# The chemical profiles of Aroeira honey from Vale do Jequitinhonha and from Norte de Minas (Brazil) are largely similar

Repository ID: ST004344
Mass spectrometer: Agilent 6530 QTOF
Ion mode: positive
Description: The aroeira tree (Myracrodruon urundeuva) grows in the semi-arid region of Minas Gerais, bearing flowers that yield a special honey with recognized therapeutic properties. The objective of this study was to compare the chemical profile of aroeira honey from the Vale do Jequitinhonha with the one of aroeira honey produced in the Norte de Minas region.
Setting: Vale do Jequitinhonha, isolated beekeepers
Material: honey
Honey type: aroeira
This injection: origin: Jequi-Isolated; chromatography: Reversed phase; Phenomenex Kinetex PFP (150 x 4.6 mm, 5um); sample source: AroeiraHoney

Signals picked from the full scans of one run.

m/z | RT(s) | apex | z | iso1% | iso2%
166.958 | 661 | 1.0e3 | - | - | -
308.089 | 662 | 1.2e3 | - | - | -
353.303 | 662 | 1.2e3 | - | - | -
188.070 | 662 | 9.8e2 | - | - | -
122.127 | 662 | 1.4e3 | - | - | -
273.221 | 662 | 1.2e3 | - | - | -
120.954 | 662 | 1.1e3 | - | - | -
137.964 | 662 | 1.1e3 | - | - | -
273.093 | 662 | 1.0e3 | - | - | -
376.127 | 662 | 9.9e2 | - | - | -
323.137 | 663 | 3.7e3 | 1 | 21 | -
329.172 | 663 | 3.3e3 | - | - | -
134.893 | 663 | 1.4e3 | - | - | -
279.159 | 663 | 1.4e3 | - | - | -
379.282 | 663 | 1.0e3 | - | - | -
287.144 | 663 | 1.0e3 | - | - | -
327.139 | 663 | 1.0e3 | - | - | -
116.932 | 663 | 1.0e3 | - | - | -
349.182 | 663 | 9.7e2 | - | - | -
344.149 | 664 | 2.1e3 | - | - | -
471.179 | 664 | 1.1e3 | - | - | -
185.074 | 664 | 1.1e3 | - | - | -
134.942 | 664 | 1.1e3 | - | - | -
325.272 | 664 | 1.0e3 | - | - | -
261.046 | 664 | 1.0e3 | - | - | -
399.141 | 664 | 9.7e2 | - | - | -
309.123 | 664 | 1.3e3 | - | - | -
313.177 | 664 | 1.3e3 | - | - | -
274.173 | 665 | 1.5e3 | - | - | -
228.065 | 665 | 1.3e3 | - | - | -
233.137 | 665 | 1.1e3 | - | - | -
307.110 | 665 | 9.3e2 | - | - | -
365.111 | 665 | 2.9e3 | - | - | -
150.112 | 665 | 1.7e3 | - | - | -
152.903 | 665 | 1.3e3 | - | - | -
351.128 | 665 | 1.3e3 | - | - | -
333.157 | 666 | 2.7e3 | - | - | -
387.095 | 666 | 2.4e3 | - | - | -
150.123 | 666 | 1.6e3 | - | - | -
285.131 | 666 | 2.0e3 | - | - | -
352.096 | 666 | 1.2e3 | - | - | -
345.151 | 666 | 1.2e3 | - | - | -
203.082 | 666 | 1.0e3 | - | - | -
201.081 | 667 | 1.8e3 | - | - | -
268.066 | 667 | 1.3e3 | - | - | -
245.077 | 667 | 1.2e3 | - | - | -
309.130 | 667 | 1.1e3 | - | - | -
111.090 | 667 | 1.1e3 | - | - | -
331.112 | 667 | 9.4e2 | - | - | -
122.131 | 667 | 1.4e3 | - | - | -
110.070 | 667 | 1.3e3 | - | - | -
247.086 | 668 | 2.1e3 | - | - | -
441.806 | 668 | 1.1e3 | - | - | -
127.039 | 668 | 9.9e2 | - | - | -
287.148 | 668 | 2.3e3 | - | - | -
317.118 | 668 | 1.5e3 | - | - | -
271.151 | 668 | 1.2e3 | - | - | -
243.940 | 668 | 9.8e2 | - | - | -
150.128 | 669 | 1.7e3 | - | - | -
148.039 | 669 | 1.4e3 | - | - | -
251.126 | 669 | 1.0e3 | - | - | -
446.798 | 669 | 9.3e2 | - | - | -
657.366 | 669 | 2.6e3 | 1 | 38 | -
444.245 | 669 | 2.4e3 | - | - | -
109.075 | 669 | 2.0e3 | - | - | -
120.044 | 669 | 1.3e3 | - | - | -
348.162 | 669 | 1.1e3 | - | - | -
186.147 | 669 | 1.0e3 | - | - | -
340.177 | 670 | 2.8e3 | 2 | 43 | -
149.059 | 670 | 1.8e3 | - | - | -
331.174 | 670 | 1.5e3 | - | - | -
420.201 | 670 | 1.3e3 | - | - | -
217.049 | 670 | 1.3e3 | - | - | -
548.329 | 670 | 1.3e3 | - | - | -
169.121 | 670 | 1.2e3 | - | - | -
281.050 | 670 | 9.9e2 | - | - | -
362.217 | 670 | 2.7e3 | - | - | -
122.127 | 670 | 1.4e3 | - | - | -
271.109 | 670 | 1.1e3 | - | - | -
331.101 | 670 | 9.7e2 | - | - | -
123.115 | 671 | 2.3e3 | - | - | -
146.060 | 671 | 1.8e3 | - | - | -
248.092 | 671 | 1.8e3 | - | - | -
445.176 | 671 | 1.4e3 | - | - | -
459.165 | 671 | 1.3e3 | - | - | -
114.066 | 671 | 1.2e3 | - | - | -
415.126 | 671 | 1.2e3 | - | - | -
517.222 | 671 | 1.2e3 | - | - | -
179.071 | 671 | 1.2e3 | - | - | -
387.163 | 671 | 3.1e3 | - | - | -
151.111 | 671 | 2.7e3 | - | - | -
305.065 | 671 | 2.2e3 | - | - | -
153.090 | 671 | 1.8e3 | - | - | -
105.034 | 671 | 1.4e3 | - | - | -
207.032 | 671 | 1.3e3 | - | - | -
239.087 | 671 | 1.1e3 | - | - | -
251.090 | 672 | 2.2e3 | - | - | -
261.131 | 672 | 1.9e3 | - | - | -
229.143 | 672 | 1.6e3 | - | - | -
133.101 | 672 | 1.5e3 | - | - | -
124.989 | 672 | 1.1e3 | - | - | -
269.136 | 672 | 1.0e3 | - | - | -
226.120 | 672 | 1.0e3 | - | - | -
160.991 | 672 | 2.9e3 | - | - | -
483.176 | 672 | 2.2e3 | 1 | 40 | -
165.091 | 672 | 1.9e3 | - | - | -
182.191 | 672 | 1.5e3 | - | - | -
350.103 | 672 | 1.4e3 | - | - | -
128.948 | 672 | 1.3e3 | - | - | -
116.976 | 672 | 1.2e3 | - | - | -
209.117 | 672 | 1.1e3 | - | - | -
153.137 | 673 | 1.2e3 | - | - | -
159.084 | 673 | 1.1e3 | - | - | -
137.097 | 673 | 1.1e3 | - | - | -
194.116 | 673 | 9.9e2 | - | - | -
110.009 | 673 | 2.9e3 | - | - | -
244.942 | 674 | 2.3e3 | - | - | -
135.044 | 674 | 1.9e3 | - | - | -
295.162 | 674 | 1.1e3 | - | - | -
132.102 | 674 | 1.6e3 | - | - | -
279.158 | 674 | 1.4e3 | - | - | -
331.109 | 674 | 1.1e3 | - | - | -
133.065 | 674 | 1.1e3 | - | - | -
104.107 | 674 | 9.9e2 | - | - | -
265.024 | 675 | 1.4e3 | - | - | -
317.161 | 675 | 1.1e3 | - | - | -
170.997 | 675 | 1.1e3 | - | - | -
162.057 | 675 | 1.0e3 | - | - | -
289.122 | 675 | 9.9e2 | - | - | -
181.056 | 675 | 9.8e2 | - | - | -
144.044 | 675 | 3.6e3 | - | - | -
255.087 | 675 | 1.3e3 | - | - | -
118.065 | 676 | 2.2e3 | - | - | -
309.203 | 676 | 9.2e2 | - | - | -
239.127 | 676 | 1.6e3 | - | - | -
316.159 | 676 | 1.2e3 | - | - | -
309.129 | 676 | 1.2e3 | - | - | -
198.127 | 676 | 1.1e3 | - | - | -
311.138 | 676 | 1.0e3 | - | - | -
195.098 | 676 | 9.6e2 | - | - | -
943.994 | 677 | 2.1e3 | - | - | -
111.091 | 677 | 1.4e3 | - | - | -
204.888 | 677 | 1.1e3 | - | - | -
217.103 | 677 | 9.9e2 | - | - | -
161.060 | 677 | 2.2e3 | - | - | -
317.122 | 677 | 1.3e3 | - | - | -
143.064 | 677 | 1.3e3 | - | - | -
348.128 | 677 | 1.2e3 | - | - | -
167.107 | 677 | 1.1e3 | - | - | -
341.266 | 677 | 1.0e3 | - | - | -
382.149 | 678 | 1.5e3 | - | - | -
153.134 | 678 | 1.3e3 | - | - | -
924.014 | 678 | 1.2e3 | - | - | -
348.121 | 678 | 1.5e3 | - | - | -
121.100 | 678 | 1.5e3 | - | - | -
211.066 | 678 | 1.5e3 | - | - | -
116.931 | 678 | 1.3e3 | - | - | -
243.120 | 678 | 1.3e3 | - | - | -
128.143 | 678 | 1.1e3 | - | - | -
267.119 | 679 | 2.7e3 | - | - | -
331.104 | 679 | 1.4e3 | - | - | -
417.146 | 679 | 1.0e3 | - | - | -
271.202 | 679 | 9.3e2 | - | - | -
307.118 | 679 | 1.5e3 | - | - | -
211.129 | 679 | 1.1e3 | - | - | -
137.060 | 679 | 9.7e2 | - | - | -
268.065 | 680 | 1.7e3 | - | - | -
123.118 | 680 | 1.3e3 | - | - | -
273.096 | 680 | 1.3e3 | - | - | -
179.068 | 680 | 1.3e3 | - | - | -
350.099 | 680 | 1.3e3 | - | - | -
151.075 | 680 | 1.1e3 | - | - | -
277.102 | 680 | 9.9e2 | - | - | -
317.158 | 680 | 9.7e2 | - | - | -
150.127 | 680 | 1.7e3 | - | - | -
141.090 | 680 | 1.4e3 | - | - | -
308.090 | 680 | 1.4e3 | - | - | -
135.116 | 680 | 1.4e3 | - | - | -
179.070 | 680 | 1.1e3 | - | - | -
289.126 | 680 | 1.1e3 | - | - | -
179.106 | 680 | 9.3e2 | - | - | -
271.151 | 681 | 1.8e3 | - | - | -
370.174 | 681 | 1.6e3 | - | - | -
391.233 | 681 | 1.0e3 | - | - | -
312.122 | 681 | 9.5e2 | - | - | -
362.193 | 681 | 3.3e3 | - | - | -
701.391 | 681 | 1.8e3 | - | - | -
357.177 | 681 | 1.7e3 | - | - | -
388.163 | 681 | 1.6e3 | 1 | 41 | -
127.074 | 681 | 1.3e3 | - | - | -
165.054 | 681 | 1.2e3 | - | - | -
141.958 | 681 | 1.1e3 | - | - | -
325.273 | 681 | 9.9e2 | - | - | -
446.798 | 682 | 1.2e3 | - | - | -
233.137 | 682 | 1.1e3 | - | - | -
137.057 | 682 | 1.0e3 | - | - | -
425.212 | 682 | 1.2e3 | - | - | -
221.116 | 682 | 1.2e3 | - | - | -
316.157 | 682 | 1.2e3 | - | - | -
144.081 | 682 | 1.1e3 | - | - | -
299.108 | 682 | 1.1e3 | - | - | -
147.982 | 682 | 1.0e3 | - | - | -
223.030 | 682 | 9.2e2 | - | - | -
387.160 | 683 | 3.4e3 | - | - | -
420.200 | 683 | 1.8e3 | 1 | 40 | -
287.016 | 683 | 1.8e3 | - | - | -
239.090 | 683 | 1.7e3 | - | - | -
245.077 | 683 | 1.3e3 | - | - | -
211.063 | 683 | 1.2e3 | - | - | -
133.061 | 683 | 9.3e2 | - | - | -
108.057 | 683 | 2.9e3 | - | - | -
597.309 | 683 | 2.9e3 | - | - | -
177.993 | 683 | 2.3e3 | - | - | -
372.168 | 683 | 2.1e3 | - | - | -
220.027 | 683 | 2.0e3 | - | - | -
167.035 | 683 | 1.8e3 | - | - | -
232.065 | 683 | 1.7e3 | - | - | -
227.014 | 683 | 1.5e3 | - | - | -
250.076 | 683 | 1.4e3 | - | - | -
483.168 | 683 | 1.4e3 | - | - | -
217.105 | 683 | 1.3e3 | - | - | -
455.032 | 683 | 1.3e3 | - | - | -
202.011 | 683 | 1.1e3 | - | - | -
575.091 | 683 | 1.1e3 | - | - | -
218.032 | 683 | 1.1e3 | - | - | -
106.040 | 683 | 9.3e2 | - | - | -
537.144 | 684 | 3.5e3 | - | - | -
387.052 | 684 | 3.4e3 | 1 | 22 | -
264.053 | 684 | 3.0e3 | - | - | -
217.036 | 684 | 2.9e3 | - | - | -
193.017 | 684 | 2.7e3 | - | - | -
225.017 | 684 | 2.5e3 | - | - | -
210.968 | 684 | 2.3e3 | - | - | -
178.999 | 684 | 2.2e3 | - | - | -
249.076 | 684 | 2.1e3 | - | - | -
265.039 | 684 | 2.0e3 | - | - | -
389.115 | 684 | 1.8e3 | - | - | -
385.083 | 684 | 1.7e3 | - | - | -
255.120 | 684 | 1.7e3 | - | - | -
191.000 | 684 | 1.5e3 | - | - | -
375.074 | 684 | 1.4e3 | - | - | -
273.005 | 684 | 1.4e3 | - | - | -
247.084 | 684 | 1.4e3 | - | - | -
213.045 | 684 | 1.3e3 | - | - | -
521.165 | 684 | 1.2e3 | - | - | -
451.023 | 684 | 1.2e3 | - | - | -
325.153 | 684 | 1.1e3 | - | - | -
367.140 | 684 | 2.2e3 | - | - | -
255.114 | 684 | 2.0e3 | - | - | -
369.062 | 684 | 1.8e3 | - | - | -
363.115 | 684 | 1.8e3 | - | - | -
163.004 | 684 | 1.6e3 | - | - | -
107.049 | 684 | 1.6e3 | - | - | -
136.075 | 684 | 1.5e3 | - | - | -
365.112 | 684 | 1.3e3 | - | - | -
194.993 | 684 | 1.3e3 | - | - | -
364.118 | 684 | 1.2e3 | - | - | -
223.064 | 684 | 1.1e3 | - | - | -
233.074 | 684 | 1.1e3 | - | - | -
180.995 | 684 | 9.5e2 | - | - | -
351.167 | 684 | 9.3e2 | - | - | -
130.064 | 685 | 3.5e3 | - | - | -
331.105 | 685 | 2.3e3 | - | - | -
483.171 | 685 | 1.8e3 | - | - | -
309.124 | 685 | 1.8e3 | - | - | -
254.112 | 685 | 1.6e3 | - | - | -
240.991 | 685 | 1.2e3 | - | - | -
293.130 | 685 | 1.2e3 | - | - | -
243.060 | 685 | 1.1e3 | - | - | -
325.269 | 685 | 9.5e2 | - | - | -
237.109 | 685 | 9.5e2 | - | - | -
174.091 | 685 | 1.3e3 | - | - | -
347.168 | 685 | 1.1e3 | - | - | -
369.104 | 685 | 1.1e3 | - | - | -
425.170 | 685 | 9.5e2 | - | - | -
488.269 | 686 | 2.4e3 | 1 | 29 | -
235.096 | 686 | 1.8e3 | - | - | -
401.158 | 686 | 1.4e3 | - | - | -
384.193 | 686 | 1.1e3 | - | - | -
477.826 | 686 | 9.7e2 | - | - | -
350.098 | 686 | 1.5e3 | - | - | -
339.141 | 686 | 1.1e3 | - | - | -
263.088 | 687 | 1.3e3 | - | - | -
349.181 | 687 | 1.2e3 | - | - | -
186.145 | 687 | 1.0e3 | - | - | -
143.061 | 687 | 9.5e2 | - | - | -
270.087 | 687 | 1.3e3 | - | - | -
211.131 | 687 | 1.0e3 | - | - | -
230.011 | 688 | 2.1e3 | - | - | -
352.098 | 688 | 1.4e3 | - | - | -
145.048 | 688 | 9.8e2 | - | - | -
128.950 | 688 | 1.3e3 | - | - | -
317.192 | 688 | 1.1e3 | - | - | -
207.031 | 689 | 1.2e3 | - | - | -
144.044 | 689 | 2.5e3 | - | - | -
308.087 | 689 | 1.2e3 | - | - | -
155.107 | 689 | 1.1e3 | - | - | -
163.074 | 690 | 1.9e3 | - | - | -
279.160 | 690 | 1.8e3 | - | - | -
150.123 | 690 | 1.8e3 | - | - | -
441.802 | 690 | 1.3e3 | - | - | -
283.143 | 690 | 3.9e3 | 1 | 28 | -
172.039 | 690 | 1.5e3 | - | - | -
355.172 | 690 | 1.5e3 | - | - | -
363.110 | 690 | 1.4e3 | - | - | -
186.149 | 690 | 1.3e3 | - | - | -
111.089 | 690 | 1.1e3 | - | - | -
298.246 | 690 | 9.3e2 | - | - | -
129.102 | 691 | 1.9e3 | - | - | -
245.080 | 691 | 1.6e3 | - | - | -
309.120 | 691 | 1.5e3 | - | - | -
354.207 | 691 | 1.4e3 | - | - | -
392.187 | 691 | 1.3e3 | - | - | -
397.142 | 691 | 9.2e2 | - | - | -
384.202 | 691 | 3.2e3 | 2 | 26 | -
331.106 | 691 | 2.7e3 | - | - | -
136.076 | 691 | 1.5e3 | - | - | -
579.294 | 691 | 1.5e3 | - | - | -
316.157 | 691 | 1.2e3 | - | - | -
172.076 | 691 | 1.2e3 | - | - | -
296.132 | 692 | 2.0e3 | - | - | -
282.111 | 692 | 1.6e3 | - | - | -
217.103 | 692 | 1.3e3 | - | - | -
261.126 | 692 | 1.3e3 | - | - | -
167.110 | 692 | 1.0e3 | - | - | -
336.116 | 692 | 1.0e3 | - | - | -
297.239 | 692 | 3.0e3 | - | - | -
505.210 | 692 | 1.9e3 | 1 | 35 | -
273.174 | 692 | 1.7e3 | - | - | -
296.128 | 692 | 1.6e3 | - | - | -
352.104 | 692 | 1.5e3 | - | - | -
231.051 | 692 | 1.3e3 | - | - | -
234.148 | 692 | 1.3e3 | - | - | -
271.114 | 692 | 1.2e3 | - | - | -
436.182 | 692 | 1.1e3 | - | - | -
243.940 | 692 | 1.1e3 | - | - | -
325.118 | 692 | 1.1e3 | - | - | -
489.236 | 692 | 1.1e3 | - | - | -
128.143 | 692 | 9.9e2 | - | - | -
249.110 | 692 | 9.2e2 | - | - | -
393.297 | 693 | 3.5e3 | - | - | -
171.148 | 693 | 3.2e3 | - | - | -
303.145 | 693 | 2.1e3 | - | - | -
365.107 | 693 | 1.6e3 | - | - | -
391.142 | 693 | 1.2e3 | - | - | -
253.141 | 693 | 1.1e3 | - | - | -
481.112 | 693 | 1.1e3 | - | - | -
379.282 | 693 | 1.0e3 | - | - | -
255.058 | 694 | 3.8e3 | - | - | -
625.247 | 694 | 3.7e3 | 1 | 38 | -
603.270 | 694 | 3.4e3 | 1 | 42 | -
213.078 | 694 | 2.7e3 | - | - | -
135.080 | 694 | 2.6e3 | - | - | -
157.122 | 694 | 2.5e3 | - | - | -
513.142 | 694 | 2.5e3 | - | - | -
153.021 | 694 | 2.4e3 | - | - | -
453.114 | 694 | 2.3e3 | - | - | -
459.127 | 694 | 2.2e3 | - | - | -
309.082 | 694 | 1.8e3 | - | - | -
240.137 | 694 | 1.7e3 | - | - | -
253.108 | 694 | 1.6e3 | - | - | -
389.111 | 694 | 1.4e3 | - | - | -
647.229 | 694 | 1.4e3 | - | - | -
419.155 | 694 | 1.3e3 | - | - | -
353.090 | 694 | 1.2e3 | - | - | -
311.009 | 694 | 1.2e3 | - | - | -
465.144 | 694 | 1.2e3 | - | - | -
133.063 | 694 | 1.1e3 | - | - | -
511.228 | 694 | 9.4e2 | - | - | -
171.100 | 694 | 2.9e3 | - | - | -
212.091 | 694 | 2.8e3 | - | - | -
153.090 | 694 | 2.6e3 | - | - | -
252.109 | 694 | 1.9e3 | - | - | -
443.158 | 694 | 1.7e3 | - | - | -
361.114 | 694 | 1.6e3 | - | - | -
423.162 | 694 | 1.5e3 | - | - | -
478.172 | 694 | 1.4e3 | - | - | -
347.015 | 694 | 1.3e3 | - | - | -
321.123 | 694 | 1.3e3 | - | - | -
395.200 | 694 | 1.3e3 | - | - | -
389.187 | 694 | 1.2e3 | - | - | -
609.260 | 694 | 1.1e3 | - | - | -
535.121 | 694 | 1.1e3 | - | - | -
281.045 | 694 | 9.6e2 | - | - | -
387.187 | 695 | 2.7e3 | - | - | -
348.119 | 695 | 1.9e3 | - | - | -
407.125 | 695 | 1.8e3 | - | - | -
441.297 | 695 | 1.4e3 | - | - | -
353.302 | 695 | 1.3e3 | - | - | -
313.173 | 695 | 1.2e3 | - | - | -
425.210 | 695 | 1.2e3 | - | - | -
277.098 | 695 | 1.1e3 | - | - | -
234.144 | 695 | 1.1e3 | - | - | -
195.116 | 695 | 1.0e3 | - | - | -
207.138 | 695 | 1.0e3 | - | - | -
469.085 | 695 | 9.5e2 | - | - | -
241.116 | 695 | 2.0e3 | - | - | -
252.106 | 695 | 1.8e3 | - | - | -
365.108 | 695 | 1.5e3 | - | - | -
382.151 | 695 | 1.5e3 | - | - | -
